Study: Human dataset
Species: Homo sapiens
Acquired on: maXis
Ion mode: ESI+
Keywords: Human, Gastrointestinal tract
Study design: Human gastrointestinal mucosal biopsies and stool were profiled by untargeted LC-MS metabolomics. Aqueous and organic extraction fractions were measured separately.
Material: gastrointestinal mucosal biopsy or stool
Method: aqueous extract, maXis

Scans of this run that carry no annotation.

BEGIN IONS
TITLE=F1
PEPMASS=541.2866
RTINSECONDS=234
110.071 52
120.082 17
129.100 19
141.101 26
156.076 100
169.097 72
183.149 16
201.085 28
211.141 21
237.131 11
249.121 11
255.146 23
270.143 13
277.119 12
282.180 15
298.138 31
423.229 38
524.281 12
END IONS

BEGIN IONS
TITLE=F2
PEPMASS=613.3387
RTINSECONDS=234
120.080 4
129.101 10
169.094 4
169.136 5
173.126 4
186.124 3
199.105 5
215.102 4
226.116 3
226.156 3
227.102 3
283.164 3
355.157 4
408.884 3
414.212 4
553.730 3
565.297 11
613.339 100
END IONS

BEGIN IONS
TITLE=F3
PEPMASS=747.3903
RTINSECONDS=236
129.101 100
136.074 43
167.081 21
227.104 26
230.150 47
237.120 20
268.130 24
370.702 42
393.213 39
421.225 30
492.278 70
493.286 29
547.285 22
643.336 26
646.353 24
688.397 26
740.392 73
741.395 45
END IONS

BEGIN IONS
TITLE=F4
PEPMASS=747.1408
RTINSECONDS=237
129.102 98
136.076 41
155.082 31
197.128 26
227.102 37
230.148 43
237.121 28
250.117 27
268.128 24
370.701 48
393.210 33
474.268 36
492.281 93
493.281 26
586.315 27
688.400 26
740.392 100
741.393 64
END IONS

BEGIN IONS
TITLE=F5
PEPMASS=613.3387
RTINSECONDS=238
129.102 18
136.075 14
155.078 8
169.133 8
199.108 22
215.099 9
226.116 18
226.154 10
227.102 21
245.077 9
290.156 8
318.145 9
328.116 10
355.203 10
441.226 8
452.214 8
565.297 20
613.340 100
END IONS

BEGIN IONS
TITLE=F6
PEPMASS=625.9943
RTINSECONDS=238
129.102 5
280.140 4
331.954 5
393.971 6
475.987 4
477.998 6
478.991 7
540.003 4
541.007 12
559.016 7
622.028 22
623.031 100
624.033 31
END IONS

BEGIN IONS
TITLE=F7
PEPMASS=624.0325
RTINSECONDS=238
477.988 5
540.005 13
558.015 4
622.028 100
END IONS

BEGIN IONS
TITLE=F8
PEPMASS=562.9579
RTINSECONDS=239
102.052 60
129.102 77
132.079 37
136.075 44
159.091 100
170.060 99
175.117 82
187.073 46
215.112 63
232.138 39
244.094 74
315.127 73
345.226 44
355.178 59
382.202 37
400.217 41
416.260 47
545.305 44
END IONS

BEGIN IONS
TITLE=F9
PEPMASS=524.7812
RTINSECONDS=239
129.102 19
136.075 100
159.091 20
171.148 73
175.118 13
184.151 11
199.144 48
201.121 11
227.104 12
230.115 13
256.146 25
265.114 12
284.141 27
286.153 14
344.178 45
344.680 13
345.177 12
404.225 27
END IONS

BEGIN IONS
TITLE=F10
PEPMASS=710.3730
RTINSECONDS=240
120.082 27
129.102 100
155.080 42
169.132 71
173.077 17
197.127 71
199.107 18
226.118 26
227.103 26
230.149 30
250.117 20
296.194 19
312.159 18
329.216 37
378.199 21
525.337 16
583.308 21
646.352 20
END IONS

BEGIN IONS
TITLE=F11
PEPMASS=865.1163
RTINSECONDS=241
129.101 27
169.133 55
197.128 100
198.128 16
227.103 27
296.198 31
318.148 16
418.227 14
547.288 26
549.295 13
613.323 16
628.339 19
646.351 28
647.364 17
740.394 45
741.390 16
841.442 14
842.450 16
END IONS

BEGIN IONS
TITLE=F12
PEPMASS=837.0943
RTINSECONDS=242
128.088 25
129.102 33
169.133 84
197.128 100
199.106 31
211.154 28
212.141 39
230.145 27
324.160 26
378.197 29
529.276 25
547.279 27
628.336 24
646.358 30
720.855 26
736.410 24
755.390 30
757.400 39
END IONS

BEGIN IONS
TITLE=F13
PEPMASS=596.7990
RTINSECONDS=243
110.074 13
116.068 12
120.079 23
129.101 30
136.077 38
141.103 13
155.117 25
166.085 16
173.127 13
183.112 14
199.104 12
200.139 100
201.143 13
228.133 28
244.138 12
269.120 11
299.169 13
596.802 12
END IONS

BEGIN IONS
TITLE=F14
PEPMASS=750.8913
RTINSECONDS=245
129.101 100
136.074 21
155.082 40
199.107 24
201.068 19
230.149 16
237.126 17
268.128 28
323.172 24
378.198 21
378.698 17
393.212 18
438.236 16
474.269 21
492.279 59
493.279 24
601.316 32
646.353 17
END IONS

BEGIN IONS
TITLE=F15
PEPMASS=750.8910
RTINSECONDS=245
129.102 100
136.076 32
155.080 50
169.132 28
227.102 34
230.150 34
268.129 26
312.155 24
318.141 30
323.171 25
378.201 31
378.699 22
393.214 39
474.268 29
492.279 89
493.281 27
601.319 29
658.337 34
END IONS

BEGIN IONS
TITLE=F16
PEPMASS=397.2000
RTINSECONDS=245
103.056 23
110.071 56
115.959 21
120.080 100
121.084 10
130.070 12
133.970 10
147.112 10
165.027 10
166.062 14
167.092 10
183.149 10
195.088 12
212.118 12
235.115 14
236.125 10
285.136 12
393.985 11
END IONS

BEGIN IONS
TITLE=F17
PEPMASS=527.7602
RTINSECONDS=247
110.071 100
111.075 34
120.082 23
129.102 23
131.081 22
157.060 25
175.071 24
203.069 20
251.151 35
268.133 20
285.144 22
286.141 23
295.190 23
324.133 21
327.169 21
351.215 29
369.177 21
444.223 28
END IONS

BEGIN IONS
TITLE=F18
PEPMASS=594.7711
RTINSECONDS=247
110.071 38
120.080 32
129.102 31
136.075 100
137.079 24
155.079 20
173.056 31
173.128 27
195.087 18
199.106 39
213.086 22
223.107 25
227.103 52
270.118 30
286.142 18
418.232 28
461.241 23
508.266 19
END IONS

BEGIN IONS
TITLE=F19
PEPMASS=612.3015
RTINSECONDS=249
110.071 55
120.080 31
129.102 15
136.075 26
166.060 22
183.148 11
207.124 15
211.143 23
215.138 10
235.118 30
237.123 100
238.127 16
246.178 15
265.118 29
310.209 15
382.187 12
497.213 12
589.327 15
END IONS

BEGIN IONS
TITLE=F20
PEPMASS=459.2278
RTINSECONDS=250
110.071 71
120.081 49
129.102 14
136.075 100
147.113 11
174.092 16
195.089 12
207.125 13
212.117 19
225.099 13
235.119 24
237.123 33
253.089 17
257.138 10
283.143 13
285.132 12
382.138 12
400.159 11
END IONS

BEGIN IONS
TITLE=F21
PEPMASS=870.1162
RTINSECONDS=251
169.134 42
197.127 100
198.133 10
199.108 14
227.102 17
296.199 30
297.202 9
318.145 9
419.190 12
547.285 24
620.828 10
621.324 9
628.342 12
646.351 25
755.391 32
756.393 15
856.435 13
870.125 10
END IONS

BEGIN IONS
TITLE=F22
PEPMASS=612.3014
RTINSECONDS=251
110.070 79
120.079 60
129.101 42
136.077 100
141.104 32
173.126 43
183.148 45
192.101 29
201.121 29
215.145 34
226.120 30
235.117 41
236.127 42
237.122 34
265.110 37
283.140 42
284.168 33
310.209 39
END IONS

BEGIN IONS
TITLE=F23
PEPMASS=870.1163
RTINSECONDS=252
120.080 22
129.101 57
155.080 26
169.131 30
185.090 26
197.127 100
198.131 20
227.099 26
265.117 25
296.196 68
318.138 30
385.208 22
536.747 22
646.350 25
647.356 24
755.393 41
834.452 22
856.432 22
END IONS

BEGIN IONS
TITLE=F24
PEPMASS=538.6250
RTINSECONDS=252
129.102 100
155.081 30
157.131 27
183.149 26
186.122 26
187.071 52
187.106 28
199.107 27
226.117 27
227.101 46
235.119 30
245.126 28
254.151 25
311.204 26
312.202 30
384.192 25
413.169 29
430.184 25
END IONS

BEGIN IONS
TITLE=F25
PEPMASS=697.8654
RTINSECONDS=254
110.069 17
129.101 34
136.075 37
142.122 20
167.118 22
169.133 100
187.144 58
197.128 68
199.109 25
202.116 17
215.137 57
221.127 16
227.102 22
298.176 17
310.210 36
410.191 15
421.190 15
550.279 15
END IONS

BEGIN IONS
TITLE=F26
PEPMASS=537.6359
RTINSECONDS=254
110.071 16
120.079 13
129.101 100
155.082 13
186.087 13
187.071 24
199.106 31
201.123 13
225.096 14
226.119 28
227.102 37
242.184 25
254.151 13
305.167 14
339.199 16
389.251 27
413.161 14
469.314 14
END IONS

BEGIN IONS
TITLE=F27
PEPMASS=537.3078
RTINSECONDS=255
110.072 26
120.082 35
129.067 25
129.103 100
136.079 19
155.084 34
157.139 26
186.090 22
199.110 24
226.124 49
227.104 35
244.168 20
282.688 16
304.169 32
311.204 22
371.243 19
389.261 23
469.313 17
END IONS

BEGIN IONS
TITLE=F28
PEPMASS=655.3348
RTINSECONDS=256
110.074 42
120.082 67
129.104 86
156.079 48
171.114 34
181.100 100
209.094 69
213.125 50
227.102 40
230.153 38
259.087 70
323.175 39
338.169 38
356.142 66
357.148 36
428.250 35
456.718 46
467.218 42
END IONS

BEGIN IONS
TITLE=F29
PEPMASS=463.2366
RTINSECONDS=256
110.073 100
116.072 18
120.082 38
129.105 20
130.088 22
136.078 80
147.115 20
166.063 23
174.094 15
192.104 14
195.090 14
207.127 20
235.123 56
237.126 51
257.143 12
283.148 17
285.139 11
400.165 12
END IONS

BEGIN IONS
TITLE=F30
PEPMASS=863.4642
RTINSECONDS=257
129.104 29
167.123 16
171.113 22
173.130 100
183.152 51
200.150 17
201.126 87
202.129 27
211.149 31
212.107 16
243.111 20
258.113 25
272.165 22
282.143 17
342.223 24
355.203 23
453.248 17
771.064 16
END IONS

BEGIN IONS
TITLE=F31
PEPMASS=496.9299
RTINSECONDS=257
110.074 100
115.050 27
120.082 74
129.103 74
141.104 48
157.064 66
159.096 26
166.090 28
169.137 25
175.074 69
181.113 26
185.131 47
203.071 32
209.104 71
230.079 25
251.159 46
297.197 27
351.221 29
END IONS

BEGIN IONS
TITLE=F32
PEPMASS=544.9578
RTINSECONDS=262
110.071 65
120.081 52
129.102 13
169.097 23
181.108 15
209.102 37
223.155 16
249.120 13
262.128 13
280.139 100
281.143 23
336.164 12
365.230 18
393.222 34
405.220 20
427.228 19
428.228 12
476.260 14
END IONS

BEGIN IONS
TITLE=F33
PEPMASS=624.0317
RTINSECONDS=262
477.987 5
540.005 13
622.029 100
END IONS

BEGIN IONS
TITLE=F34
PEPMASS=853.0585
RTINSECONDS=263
104.052 31
235.056 15
256.128 25
292.078 39
305.098 47
339.165 21
357.177 25
402.246 21
408.108 36
431.140 39
465.127 100
466.130 19
467.127 18
467.222 23
485.234 24
536.166 32
588.306 21
769.387 17
END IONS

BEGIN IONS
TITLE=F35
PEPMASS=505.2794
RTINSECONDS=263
120.080 54
129.102 100
130.086 25
136.079 37
155.080 23
156.078 21
193.097 23
199.110 39
201.130 24
213.087 33
226.119 46
227.103 81
231.150 27
242.184 28
248.161 44
258.161 54
276.173 38
370.167 22
END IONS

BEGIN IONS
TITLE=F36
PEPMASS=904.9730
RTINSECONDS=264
126.056 28
181.093 24
209.091 38
216.097 38
226.119 28
226.149 28
313.151 37
423.199 45
424.180 32
441.208 38
442.208 24
446.259 100
447.263 47
677.358 25
684.873 30
685.372 26
896.471 43
904.974 25
END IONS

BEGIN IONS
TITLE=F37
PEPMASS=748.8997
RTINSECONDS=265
116.067 37
129.100 34
147.108 38
159.093 40
161.095 36
169.131 50
181.098 56
199.123 33
209.091 73
230.150 45
248.161 57
270.144 35
306.139 36
446.258 100
580.292 33
636.343 38
636.853 69
740.395 44
END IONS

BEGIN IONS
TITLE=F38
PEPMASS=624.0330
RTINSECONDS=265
477.989 6
540.005 12
558.015 5
622.029 100
END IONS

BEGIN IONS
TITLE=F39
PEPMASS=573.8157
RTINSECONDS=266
120.080 22
144.065 18
173.128 27
217.134 40
219.134 41
279.160 20
293.160 24
312.680 18
320.181 26
320.680 26
328.697 20
437.765 21
450.748 18
463.252 17
517.270 68
517.773 27
568.285 17
573.821 100
END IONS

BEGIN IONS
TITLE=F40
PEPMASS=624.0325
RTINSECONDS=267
477.987 5
540.005 13
558.015 4
622.029 100
END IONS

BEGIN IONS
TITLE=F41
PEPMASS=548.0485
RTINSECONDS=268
110.071 100
120.079 97
129.101 54
141.103 29
143.117 26
169.096 42
173.129 62
181.107 51
187.143 46
201.122 31
209.103 77
223.155 33
237.132 32
249.124 44
262.137 39
280.141 42
393.223 29
506.306 32
END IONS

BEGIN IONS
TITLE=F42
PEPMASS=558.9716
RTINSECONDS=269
110.071 82
120.083 48
128.105 23
129.102 27
141.101 28
156.076 100
169.096 46
173.129 32
183.112 25
199.104 18
201.123 26
209.099 20
223.154 27
255.143 32
365.225 37
393.220 20
394.225 28
423.235 43
END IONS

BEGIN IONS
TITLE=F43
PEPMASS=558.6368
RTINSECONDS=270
110.071 100
120.080 41
141.101 22
156.076 90
159.091 19
169.094 21
173.128 37
187.141 21
199.108 17
201.120 32
223.154 16
255.144 21
298.134 23
322.181 23
365.227 18
393.225 29
506.305 19
524.280 17
END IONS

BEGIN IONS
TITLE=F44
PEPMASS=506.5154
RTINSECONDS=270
110.071 60
120.080 100
121.083 12
129.101 35
169.095 20
176.106 21
181.102 13
199.105 14
209.103 14
223.158 19
224.156 12
226.116 18
227.101 13
270.145 14
280.140 56
308.169 14
331.077 12
393.221 19
END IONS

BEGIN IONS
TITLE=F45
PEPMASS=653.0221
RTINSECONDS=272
110.070 70
120.083 75
129.101 100
130.091 32
136.077 25
155.082 48
187.111 25
197.125 26
217.139 24
238.127 23
240.135 26
248.158 31
270.175 25
318.143 24
411.085 33
426.194 24
565.297 32
566.301 32
END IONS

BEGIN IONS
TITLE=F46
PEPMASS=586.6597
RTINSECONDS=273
110.071 28
120.080 50
129.102 100
155.081 26
186.088 26
187.072 44
199.105 45
204.097 35
226.118 78
227.101 30
233.166 40
242.186 30
245.135 33
261.157 25
339.199 32
430.190 24
469.312 27
536.327 37
END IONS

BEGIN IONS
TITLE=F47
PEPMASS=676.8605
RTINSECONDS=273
110.070 100
129.101 41
141.100 53
166.088 28
169.099 52
183.147 41
185.128 28
199.110 23
201.085 24
209.101 36
211.145 39
212.142 25
231.122 29
270.143 23
282.181 35
284.121 27
298.139 45
427.226 71
END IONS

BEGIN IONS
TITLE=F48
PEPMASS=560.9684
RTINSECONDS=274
110.072 13
129.101 23
132.079 12
146.060 23
159.092 18
164.115 9
166.062 32
188.070 100
189.073 9
205.096 14
209.141 22
220.109 10
227.103 13
237.133 51
251.151 9
318.184 10
350.216 17
451.265 11
END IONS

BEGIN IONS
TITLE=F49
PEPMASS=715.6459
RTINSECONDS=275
120.083 21
129.101 100
130.107 28
147.113 18
199.108 41
213.124 19
227.107 21
230.150 20
242.183 22
248.160 32
258.158 18
304.162 32
318.146 21
370.158 20
548.349 18
565.290 36
566.295 22
567.295 17
END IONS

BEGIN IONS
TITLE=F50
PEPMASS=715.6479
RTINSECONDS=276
120.081 24
129.102 100
130.104 23
136.075 65
143.081 28
155.080 28
185.089 21
186.167 24
199.106 46
213.089 28
226.119 30
227.101 51
243.198 21
249.127 21
304.164 45
319.146 25
339.198 30
565.295 44
END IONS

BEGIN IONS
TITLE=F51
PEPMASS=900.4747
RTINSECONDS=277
129.103 100
136.073 20
155.079 25
187.069 16
197.129 15
199.106 36
205.103 15
216.132 19
226.116 17
227.103 27
228.177 15
242.113 15
264.125 17
266.148 16
315.202 17
390.210 15
431.186 15
900.470 20
END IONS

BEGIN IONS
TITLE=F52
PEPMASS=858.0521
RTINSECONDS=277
120.080 40
129.101 100
155.083 29
175.118 25
183.112 29
187.105 23
189.067 21
199.104 40
216.131 21
226.116 27
226.154 24
227.103 38
230.148 30
256.125 25
256.169 20
315.202 29
498.267 19
547.301 20
END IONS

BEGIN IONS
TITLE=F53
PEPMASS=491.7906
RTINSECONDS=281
129.101 42
133.085 100
134.085 29
144.075 31
159.073 57
174.080 34
177.112 53
191.116 27
196.083 42
197.129 42
209.096 26
211.157 34
221.135 37
225.986 28
226.117 27
295.196 38
302.070 32
386.978 28
END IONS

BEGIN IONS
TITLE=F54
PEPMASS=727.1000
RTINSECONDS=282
110.071 40
120.079 41
127.085 35
131.079 37
159.076 35
183.111 40
199.107 53
201.125 36
212.101 100
227.102 49
308.172 79
433.699 37
460.215 38
490.229 38
525.732 38
526.230 39
536.250 47
637.296 54
END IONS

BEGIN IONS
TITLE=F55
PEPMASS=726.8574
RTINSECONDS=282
110.073 21
120.080 53
129.102 100
203.141 48
212.098 36
227.102 42
242.187 21
243.135 22
249.166 21
266.148 25
308.172 32
326.169 22
461.762 21
467.762 25
490.225 32
522.271 23
525.728 29
637.289 45
END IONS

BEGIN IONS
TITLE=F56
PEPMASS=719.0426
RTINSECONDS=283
129.102 100
157.100 27
188.070 25
199.106 44
200.105 30
213.087 26
224.101 25
226.121 25
227.105 40
244.125 24
270.117 23
298.138 30
300.111 25
313.146 24
370.365 22
427.182 23
565.299 22
641.362 25
END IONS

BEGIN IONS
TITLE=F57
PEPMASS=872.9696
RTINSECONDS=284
129.101 100
136.076 23
155.081 22
169.133 26
199.108 23
213.083 18
216.137 16
226.117 25
227.102 42
230.150 24
268.131 16
318.143 21
339.199 18
341.149 22
565.297 44
566.296 18
761.412 19
837.405 17
END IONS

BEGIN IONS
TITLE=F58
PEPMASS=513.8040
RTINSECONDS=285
94.031 21
112.089 20
133.085 100
141.100 35
144.077 52
155.100 20
166.088 42
177.111 66
187.106 22
188.101 37
189.041 30
215.141 30
221.135 35
268.983 20
300.911 22
306.140 22
347.182 23
369.864 20
END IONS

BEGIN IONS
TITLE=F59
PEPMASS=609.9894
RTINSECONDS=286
104.051 25
110.071 31
116.067 22
120.080 57
129.102 100
136.074 26
141.067 22
169.096 18
181.113 18
185.165 81
186.124 30
207.108 36
233.156 20
270.176 21
313.218 18
316.114 20
356.240 28
480.735 19
END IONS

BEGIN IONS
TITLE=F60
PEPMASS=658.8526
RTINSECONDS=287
110.071 36
116.067 18
120.079 21
129.102 100
155.082 36
169.131 20
199.107 63
226.155 29
227.102 26
231.149 22
242.180 22
284.088 19
327.206 21
344.175 21
381.182 19
419.198 23
517.233 26
547.286 26
END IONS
